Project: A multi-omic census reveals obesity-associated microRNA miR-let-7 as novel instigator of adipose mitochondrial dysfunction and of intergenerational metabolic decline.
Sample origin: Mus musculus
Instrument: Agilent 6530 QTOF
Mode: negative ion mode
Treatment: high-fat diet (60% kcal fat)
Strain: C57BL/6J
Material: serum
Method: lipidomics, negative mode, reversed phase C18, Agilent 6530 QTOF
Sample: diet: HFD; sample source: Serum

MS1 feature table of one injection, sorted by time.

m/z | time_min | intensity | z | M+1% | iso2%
197.964 | 2.39 | 2.6e3 | - | - | -
441.239 | 2.39 | 1.5e3 | - | - | -
422.153 | 2.39 | 1.5e3 | - | - | -
300.009 | 2.39 | 1.3e3 | - | - | -
155.005 | 2.40 | 1.7e3 | - | - | -
585.350 | 2.40 | 1.6e3 | - | - | -
311.171 | 2.40 | 1.5e3 | - | - | -
456.996 | 2.41 | 1.7e3 | - | - | -
221.012 | 2.41 | 1.5e3 | - | - | -
454.119 | 2.41 | 1.5e3 | - | - | -
132.869 | 2.41 | 1.5e3 | - | - | -
375.183 | 2.41 | 1.1e3 | - | - | -
325.210 | 2.42 | 2.1e3 | - | - | -
397.228 | 2.42 | 2.0e3 | - | - | -
711.314 | 2.43 | 2.3e3 | 1 | 48 | -
953.596 | 2.43 | 1.8e3 | 1 | 74 | -
305.218 | 2.43 | 1.7e3 | - | - | -
411.208 | 2.43 | 1.6e3 | - | - | -
807.433 | 2.43 | 1.4e3 | 1 | 48 | -
578.326 | 2.43 | 1.4e3 | - | - | -
630.318 | 2.43 | 1.2e3 | - | - | -
403.119 | 2.43 | 1.2e3 | - | - | -
575.212 | 2.43 | 1.2e3 | - | - | -
389.194 | 2.44 | 1.9e3 | - | - | -
493.211 | 2.44 | 1.5e3 | 1 | 37 | -
338.203 | 2.44 | 1.4e3 | - | - | -
393.260 | 2.44 | 1.2e3 | - | - | -
254.348 | 2.44 | 1.1e3 | - | - | -
523.262 | 2.45 | 2.3e3 | 1 | 38 | -
533.293 | 2.45 | 1.5e3 | - | - | -
602.288 | 2.45 | 1.2e3 | 1 | 45 | -
741.506 | 2.45 | 1.1e3 | 1 | 57 | -
240.978 | 2.45 | 1.1e3 | - | - | -
365.232 | 2.45 | 1.1e3 | - | - | -
466.482 | 2.46 | 2.3e3 | - | - | -
806.440 | 2.46 | 1.5e3 | - | - | -
585.346 | 2.46 | 1.5e3 | 1 | 62 | -
623.301 | 2.46 | 1.1e3 | - | - | -
401.139 | 2.46 | 1.5e3 | - | - | -
195.085 | 2.46 | 1.4e3 | - | - | -
223.139 | 2.46 | 1.3e3 | - | - | -
581.229 | 2.46 | 1.3e3 | - | - | -
391.261 | 2.47 | 2.5e3 | 1 | 39 | -
217.121 | 2.47 | 2.0e3 | - | - | -
283.037 | 2.47 | 1.1e3 | - | - | -
253.034 | 2.48 | 1.2e3 | - | - | -
464.313 | 2.50 | 1.5e3 | - | - | -
232.976 | 2.51 | 1.4e3 | - | - | -
134.868 | 2.51 | 1.1e3 | - | - | -
255.013 | 2.52 | 1.1e3 | - | - | -
500.175 | 2.53 | 1.3e3 | - | - | -
431.173 | 2.53 | 1.1e3 | - | - | -
337.228 | 2.54 | 1.9e3 | - | - | -
655.421 | 2.54 | 1.8e3 | 1 | 50 | -
352.215 | 2.54 | 1.1e3 | - | - | -
138.021 | 2.55 | 1.8e3 | - | - | -
283.033 | 2.55 | 1.4e3 | - | - | -
253.036 | 2.55 | 1.3e3 | - | - | -
181.008 | 2.55 | 1.2e3 | - | - | -
130.945 | 2.56 | 1.5e3 | - | - | -
209.005 | 2.56 | 1.5e3 | - | - | -
282.253 | 2.56 | 1.4e3 | - | - | -
218.932 | 2.56 | 1.2e3 | - | - | -
155.003 | 2.58 | 1.8e3 | - | - | -
233.027 | 2.58 | 1.5e3 | - | - | -
482.158 | 2.58 | 1.1e3 | - | - | -
101.003 | 2.59 | 1.9e3 | - | - | -
307.224 | 2.59 | 1.2e3 | - | - | -
291.203 | 2.60 | 1.6e3 | - | - | -
325.188 | 2.61 | 1.2e3 | - | - | -
323.221 | 2.63 | 2.2e3 | 1 | 21 | -
219.007 | 2.63 | 1.1e3 | - | - | -
381.234 | 2.64 | 1.3e3 | - | - | -
448.176 | 2.65 | 1.5e3 | - | - | -
325.183 | 2.65 | 1.4e3 | - | - | -
232.978 | 2.65 | 1.1e3 | - | - | -
311.171 | 2.66 | 1.7e3 | - | - | -
422.146 | 2.66 | 1.7e3 | - | - | -
752.513 | 2.66 | 1.6e3 | 1 | 68 | -
311.168 | 2.66 | 1.5e3 | - | - | -
171.099 | 2.66 | 1.2e3 | - | - | -
223.138 | 2.66 | 1.2e3 | - | - | -
423.149 | 2.67 | 2.0e3 | - | - | -
300.010 | 2.67 | 1.5e3 | - | - | -
703.002 | 2.67 | 1.3e3 | - | - | -
305.215 | 2.68 | 1.7e3 | - | - | -
479.321 | 2.69 | 1.8e3 | - | - | -
381.233 | 2.69 | 1.5e3 | - | - | -
671.266 | 2.70 | 1.7e3 | 1 | 40 | 39
233.029 | 2.70 | 1.5e3 | - | - | -
195.084 | 2.70 | 1.3e3 | - | - | -
277.197 | 2.70 | 1.7e3 | - | - | -
709.021 | 2.70 | 1.4e3 | - | - | -
221.014 | 2.71 | 1.3e3 | - | - | -
778.528 | 2.72 | 2.4e3 | 1 | 63 | -
171.137 | 2.72 | 1.2e3 | - | - | -
253.033 | 2.73 | 1.4e3 | - | - | -
497.293 | 2.73 | 1.4e3 | 1 | 43 | -
179.056 | 2.75 | 1.5e3 | - | - | -
155.001 | 2.75 | 1.5e3 | - | - | -
523.361 | 2.75 | 1.3e3 | 1 | 52 | -
195.089 | 2.75 | 1.2e3 | - | - | -
441.251 | 2.76 | 1.5e3 | - | - | -
503.250 | 2.76 | 1.3e3 | - | - | -
421.252 | 2.77 | 2.5e3 | - | - | -
689.248 | 2.77 | 2.5e3 | 1 | 35 | -
339.200 | 2.77 | 1.9e3 | - | - | -
473.258 | 2.77 | 1.6e3 | - | - | -
847.235 | 2.77 | 1.6e3 | - | - | -
433.326 | 2.77 | 1.2e3 | - | - | -
739.515 | 2.78 | 2.7e3 | - | - | -
337.216 | 2.78 | 2.6e3 | - | - | -
765.234 | 2.78 | 1.9e3 | - | - | -
375.210 | 2.78 | 1.5e3 | - | - | -
511.231 | 2.78 | 1.4e3 | - | - | -
311.171 | 2.78 | 1.4e3 | - | - | -
541.218 | 2.78 | 1.2e3 | - | - | -
985.458 | 2.78 | 1.1e3 | - | - | -
739.444 | 2.79 | 2.8e3 | 1 | 41 | -
459.215 | 2.79 | 2.2e3 | - | - | -
620.367 | 2.79 | 1.9e3 | - | - | -
666.425 | 2.79 | 1.8e3 | - | - | -
903.455 | 2.79 | 1.8e3 | 1 | 59 | -
429.225 | 2.79 | 1.7e3 | - | - | -
883.675 | 2.79 | 1.6e3 | 1 | 67 | -
909.468 | 2.79 | 1.5e3 | - | - | -
965.680 | 2.79 | 1.5e3 | 1 | 87 | -
657.438 | 2.79 | 1.5e3 | 1 | 58 | -
281.378 | 2.79 | 1.4e3 | - | - | -
821.459 | 2.80 | 2.4e3 | 1 | 50 | -
677.453 | 2.80 | 2.3e3 | 1 | 49 | -
497.213 | 2.80 | 2.3e3 | 1 | 42 | -
1200.235 | 2.80 | 1.9e3 | 1 | 44 | -
875.468 | 2.80 | 1.4e3 | - | - | -
433.333 | 2.80 | 1.3e3 | - | - | -
1013.671 | 2.80 | 1.3e3 | 1 | 69 | -
759.459 | 2.80 | 1.3e3 | - | - | -
425.228 | 2.80 | 1.3e3 | - | - | -
679.438 | 2.80 | 1.2e3 | - | - | -
412.214 | 2.80 | 2.6e3 | - | - | -
415.305 | 2.80 | 2.1e3 | - | - | -
531.347 | 2.80 | 1.4e3 | 1 | 47 | 61
668.395 | 2.80 | 1.3e3 | - | - | -
763.444 | 2.80 | 1.3e3 | - | - | -
931.676 | 2.80 | 1.2e3 | - | - | -
284.262 | 2.80 | 1.1e3 | - | - | -
793.461 | 2.81 | 3.2e3 | 1 | 67 | 27
485.219 | 2.81 | 1.7e3 | - | - | -
179.055 | 2.81 | 1.4e3 | - | - | -
423.345 | 2.81 | 1.3e3 | - | - | -
655.245 | 2.81 | 1.3e3 | - | - | -
371.224 | 2.81 | 1.3e3 | - | - | -
511.225 | 2.81 | 1.2e3 | - | - | -
845.449 | 2.81 | 1.1e3 | - | - | -
735.460 | 2.82 | 2.4e3 | - | - | -
543.225 | 2.82 | 1.8e3 | - | - | -
689.433 | 2.82 | 1.8e3 | 1 | 59 | -
371.220 | 2.82 | 1.7e3 | - | - | -
851.462 | 2.82 | 1.7e3 | 1 | 55 | -
339.205 | 2.82 | 1.6e3 | - | - | -
692.411 | 2.82 | 1.4e3 | - | - | -
239.093 | 2.82 | 1.2e3 | - | - | -
649.229 | 2.82 | 1.1e3 | - | - | -
567.227 | 2.82 | 1.1e3 | - | - | -
386.321 | 2.83 | 3.3e3 | - | - | -
461.221 | 2.83 | 2.1e3 | - | - | -
451.343 | 2.83 | 1.4e3 | - | - | -
707.229 | 2.83 | 1.1e3 | - | - | -
631.246 | 2.84 | 2.0e3 | - | - | -
291.200 | 2.84 | 1.9e3 | - | - | -
277.187 | 2.84 | 1.9e3 | - | - | -
423.155 | 2.84 | 1.3e3 | - | - | -
644.364 | 2.84 | 1.3e3 | - | - | -
625.226 | 2.84 | 1.3e3 | - | - | -
138.023 | 2.84 | 1.2e3 | - | - | -
713.247 | 2.84 | 1.1e3 | - | - | -
435.345 | 2.84 | 1.1e3 | - | - | -
729.456 | 2.85 | 1.3e3 | 1 | 50 | -
319.232 | 2.86 | 1.4e3 | - | - | -
448.179 | 2.86 | 1.1e3 | - | - | -
349.238 | 2.87 | 2.9e3 | - | - | -
762.533 | 2.89 | 2.1e3 | 1 | 61 | -
515.347 | 2.89 | 1.2e3 | - | - | -
475.212 | 2.90 | 1.4e3 | - | - | -
234.976 | 2.90 | 1.4e3 | - | - | -
401.136 | 2.90 | 1.4e3 | - | - | -
217.121 | 2.90 | 1.9e3 | - | - | -
225.007 | 2.90 | 1.7e3 | - | - | -
636.422 | 2.91 | 1.2e3 | 1 | 47 | -
160.978 | 2.91 | 1.1e3 | - | - | -
373.012 | 2.92 | 1.6e3 | - | - | -
388.029 | 2.92 | 1.1e3 | - | - | -
158.938 | 2.92 | 1.1e3 | - | - | -
541.375 | 2.93 | 1.3e3 | - | - | -
171.099 | 2.93 | 1.2e3 | - | - | -
709.021 | 2.94 | 1.3e3 | - | - | -
441.255 | 2.94 | 1.2e3 | - | - | -
627.017 | 2.95 | 2.2e3 | - | - | -
490.282 | 2.95 | 2.0e3 | - | - | -
508.353 | 2.95 | 1.3e3 | - | - | -
130.945 | 2.96 | 1.7e3 | - | - | -
138.021 | 2.96 | 1.6e3 | - | - | -
277.190 | 2.98 | 1.6e3 | - | - | -
283.038 | 2.98 | 1.6e3 | - | - | -
475.214 | 2.98 | 1.4e3 | - | - | -
687.416 | 2.99 | 1.5e3 | - | - | -
146.972 | 2.99 | 1.2e3 | - | - | -
291.200 | 2.99 | 2.1e3 | - | - | -
422.137 | 2.99 | 1.9e3 | - | - | -
685.433 | 2.99 | 1.8e3 | 1 | 50 | -
823.237 | 3.00 | 1.7e3 | - | - | -
276.993 | 3.01 | 3.1e3 | - | - | -
306.028 | 3.01 | 2.1e3 | - | - | -
277.186 | 3.01 | 1.8e3 | - | - | -
487.231 | 3.01 | 1.7e3 | - | - | -
479.250 | 3.01 | 1.7e3 | - | - | -
101.003 | 3.01 | 1.6e3 | - | - | -
321.002 | 3.01 | 1.3e3 | - | - | -
325.187 | 3.01 | 1.2e3 | - | - | -
375.177 | 3.01 | 1.2e3 | - | - | -
315.189 | 3.01 | 1.1e3 | - | - | -
741.233 | 3.02 | 2.4e3 | - | - | -
975.682 | 3.02 | 1.6e3 | 1 | 58 | -
155.002 | 3.02 | 1.6e3 | - | - | -
401.136 | 3.02 | 1.6e3 | - | - | -
454.119 | 3.02 | 1.5e3 | - | - | -
335.035 | 3.02 | 1.3e3 | - | - | -
735.472 | 3.02 | 1.3e3 | - | - | -
803.508 | 3.02 | 1.1e3 | 1 | 58 | -
473.211 | 3.03 | 2.6e3 | 1 | 30 | -
893.678 | 3.03 | 2.4e3 | 1 | 54 | -
351.226 | 3.03 | 2.4e3 | - | - | -
493.254 | 3.03 | 2.0e3 | 1 | 37 | -
811.676 | 3.03 | 2.0e3 | 1 | 54 | -
609.442 | 3.03 | 1.9e3 | - | - | -
747.251 | 3.03 | 1.7e3 | - | - | -
607.466 | 3.03 | 1.6e3 | 1 | 60 | -
1051.669 | 3.03 | 1.6e3 | 1 | 65 | -
358.997 | 3.03 | 1.5e3 | - | - | -
597.364 | 3.03 | 1.5e3 | - | - | -
352.218 | 3.03 | 1.5e3 | - | - | -
531.256 | 3.03 | 1.4e3 | - | - | -
943.474 | 3.03 | 1.3e3 | - | - | -
969.660 | 3.03 | 1.2e3 | 1 | 62 | -
431.178 | 3.03 | 1.2e3 | - | - | -
297.084 | 3.03 | 1.2e3 | - | - | -
365.257 | 3.03 | 1.2e3 | - | - | -
735.220 | 3.03 | 1.2e3 | - | - | -
395.202 | 3.03 | 1.1e3 | - | - | -
495.363 | 3.03 | 1.1e3 | - | - | -
855.454 | 3.04 | 3.0e3 | 1 | 47 | -
313.194 | 3.04 | 2.9e3 | - | - | -
861.467 | 3.04 | 2.6e3 | 1 | 49 | -
405.224 | 3.04 | 2.0e3 | - | - | -
1176.235 | 3.04 | 2.0e3 | 1 | 47 | -
449.246 | 3.04 | 2.0e3 | - | - | -
937.454 | 3.04 | 1.9e3 | 1 | 45 | -
253.032 | 3.04 | 1.8e3 | - | - | -
596.367 | 3.04 | 1.8e3 | - | - | -
517.220 | 3.04 | 1.8e3 | - | - | -
692.442 | 3.04 | 1.6e3 | 1 | 45 | -
319.240 | 3.04 | 1.6e3 | - | - | -
179.058 | 3.04 | 1.6e3 | - | - | -
555.213 | 3.04 | 1.3e3 | - | - | -
477.195 | 3.04 | 1.2e3 | - | - | -
1019.455 | 3.04 | 1.1e3 | 1 | 61 | -
669.430 | 3.04 | 1.1e3 | - | - | -
378.100 | 3.04 | 1.1e3 | - | - | -
323.221 | 3.04 | 3.0e3 | 1 | 29 | -
435.212 | 3.04 | 2.9e3 | - | - | -
119.125 | 3.04 | 2.8e3 | - | - | -
376.103 | 3.04 | 2.3e3 | - | - | -
422.218 | 3.04 | 1.5e3 | - | - | -
666.252 | 3.04 | 1.2e3 | - | - | -
641.420 | 3.05 | 2.5e3 | 1 | 42 | -
493.352 | 3.05 | 1.3e3 | - | - | -
665.464 | 3.06 | 1.1e3 | - | - | -
365.262 | 3.06 | 1.1e3 | - | - | -
736.513 | 3.07 | 2.7e3 | 1 | 52 | -
209.005 | 3.07 | 1.4e3 | - | - | -
469.258 | 3.08 | 2.3e3 | - | - | -
388.030 | 3.08 | 1.4e3 | - | - | -
320.999 | 3.08 | 1.2e3 | - | - | -
430.158 | 3.09 | 1.4e3 | - | - | -
311.174 | 3.09 | 1.3e3 | - | - | -
655.418 | 3.09 | 1.2e3 | - | - | -
819.521 | 3.09 | 1.1e3 | 1 | 50 | -
195.084 | 3.09 | 1.4e3 | - | - | -
203.030 | 3.09 | 1.3e3 | - | - | -
509.331 | 3.10 | 2.8e3 | 1 | 33 | -
417.321 | 3.10 | 2.7e3 | 1 | 30 | -
101.005 | 3.10 | 1.5e3 | - | - | -
551.264 | 3.10 | 1.2e3 | - | - | -
422.142 | 3.11 | 1.5e3 | - | - | -
709.020 | 3.11 | 1.3e3 | - | - | -
385.234 | 3.11 | 1.1e3 | - | - | -
551.257 | 3.11 | 1.1e3 | - | - | -
551.032 | 3.13 | 2.2e3 | - | - | -
759.492 | 3.13 | 1.7e3 | 1 | 60 | -
588.429 | 3.14 | 1.6e3 | - | - | -
633.035 | 3.14 | 1.4e3 | - | - | -
254.223 | 3.14 | 1.4e3 | - | - | -
423.146 | 3.14 | 1.5e3 | - | - | -
325.185 | 3.14 | 1.4e3 | - | - | -
225.008 | 3.15 | 1.6e3 | - | - | -
619.387 | 3.16 | 1.6e3 | - | - | -
482.157 | 3.16 | 1.2e3 | - | - | -
493.253 | 3.17 | 1.6e3 | - | - | -
423.269 | 3.20 | 3.0e3 | - | - | -
773.268 | 3.20 | 1.7e3 | 1 | 44 | -
401.134 | 3.20 | 1.5e3 | - | - | -
723.471 | 3.20 | 1.5e3 | - | - | -
633.481 | 3.20 | 1.4e3 | - | - | -
431.237 | 3.21 | 3.1e3 | - | - | -
377.237 | 3.21 | 3.1e3 | 1 | 29 | -
224.026 | 3.21 | 2.7e3 | - | - | -
543.233 | 3.21 | 2.2e3 | - | - | -
1202.250 | 3.21 | 2.1e3 | 1 | 54 | -
1129.714 | 3.21 | 1.9e3 | 1 | 71 | 44
559.470 | 3.21 | 1.8e3 | 1 | 42 | -
989.485 | 3.21 | 1.8e3 | 1 | 59 | -
496.372 | 3.21 | 1.7e3 | - | - | -
253.030 | 3.21 | 1.4e3 | - | - | -
171.100 | 3.21 | 1.2e3 | - | - | -
765.470 | 3.21 | 1.1e3 | - | - | -
505.266 | 3.22 | 2.0e3 | - | - | -
1047.711 | 3.22 | 2.0e3 | 1 | 59 | -
641.466 | 3.22 | 2.0e3 | 1 | 36 | -
965.709 | 3.22 | 1.9e3 | 1 | 60 | -
1135.730 | 3.22 | 1.7e3 | 1 | 72 | -
503.217 | 3.22 | 1.7e3 | - | - | -
557.269 | 3.22 | 1.7e3 | 1 | 41 | -
775.495 | 3.22 | 1.2e3 | 1 | 62 | -
727.492 | 3.22 | 1.1e3 | 1 | 63 | -
625.240 | 3.22 | 1.1e3 | - | - | -
622.380 | 3.23 | 3.2e3 | 1 | 64 | -
913.498 | 3.23 | 3.1e3 | 1 | 52 | 22
475.264 | 3.23 | 2.7e3 | - | - | -
116.973 | 3.23 | 2.6e3 | - | - | -
421.215 | 3.23 | 2.3e3 | - | - | -
380.229 | 3.23 | 2.2e3 | - | - | -
581.230 | 3.23 | 2.0e3 | - | - | -
683.465 | 3.23 | 1.8e3 | 1 | 49 | 50
454.119 | 3.23 | 1.7e3 | - | - | -
995.502 | 3.23 | 1.7e3 | 1 | 48 | -
422.135 | 3.23 | 1.6e3 | - | - | -
609.477 | 3.23 | 1.4e3 | - | - | -
670.483 | 3.23 | 1.4e3 | - | - | -
585.219 | 3.23 | 1.2e3 | - | - | -
721.460 | 3.23 | 1.2e3 | - | - | -
375.180 | 3.23 | 1.2e3 | - | - | -
419.248 | 3.23 | 2.2e3 | - | - | -
448.235 | 3.23 | 2.1e3 | - | - | -
513.243 | 3.23 | 1.9e3 | - | - | -
1071.488 | 3.23 | 1.2e3 | - | - | -
601.453 | 3.23 | 1.1e3 | - | - | -
461.361 | 3.24 | 2.6e3 | 1 | 42 | -
767.249 | 3.24 | 2.2e3 | 1 | 37 | -
335.220 | 3.24 | 1.7e3 | - | - | -
791.492 | 3.24 | 1.2e3 | - | - | -
595.249 | 3.24 | 1.1e3 | - | - | -
715.478 | 3.25 | 1.7e3 | 1 | 44 | -
597.385 | 3.25 | 1.6e3 | 1 | 50 | -
647.416 | 3.26 | 1.8e3 | - | - | -
255.362 | 3.26 | 1.4e3 | - | - | -
306.030 | 3.27 | 2.0e3 | - | - | -
463.375 | 3.27 | 1.2e3 | - | - | -
294.177 | 3.27 | 1.1e3 | - | - | -
849.253 | 3.28 | 1.5e3 | - | - | -
403.003 | 3.28 | 1.1e3 | - | - | -
422.143 | 3.28 | 1.5e3 | - | - | -
423.148 | 3.29 | 1.7e3 | - | - | -
291.012 | 3.29 | 1.6e3 | - | - | -
338.236 | 3.30 | 1.3e3 | - | - | -
233.031 | 3.31 | 1.3e3 | - | - | -
846.551 | 3.32 | 2.7e3 | 1 | 51 | 30
311.172 | 3.32 | 1.3e3 | - | - | -
477.357 | 3.32 | 1.3e3 | - | - | -
340.123 | 3.32 | 1.2e3 | - | - | -
225.006 | 3.33 | 2.0e3 | - | - | -
976.507 | 3.33 | 1.7e3 | 1 | 64 | -
291.008 | 3.34 | 2.0e3 | - | - | -
239.097 | 3.34 | 1.9e3 | - | - | -
217.122 | 3.34 | 1.8e3 | - | - | -
294.180 | 3.34 | 1.1e3 | - | - | -
544.386 | 3.35 | 1.9e3 | - | - | -
113.073 | 3.36 | 2.6e3 | - | - | -
731.472 | 3.36 | 1.5e3 | - | - | -
234.978 | 3.36 | 1.1e3 | - | - | -
495.270 | 3.37 | 2.1e3 | - | - | -
607.422 | 3.37 | 2.0e3 | 1 | 48 | -
433.252 | 3.38 | 1.3e3 | - | - | -
417.317 | 3.38 | 1.1e3 | - | - | -
672.450 | 3.38 | 1.2e3 | - | - | -
572.435 | 3.39 | 1.5e3 | 1 | 45 | -
423.146 | 3.39 | 1.2e3 | - | - | -
203.030 | 3.39 | 1.1e3 | - | - | -
239.093 | 3.40 | 2.3e3 | - | - | -
225.010 | 3.40 | 1.6e3 | - | - | -
747.468 | 3.40 | 1.4e3 | - | - | -
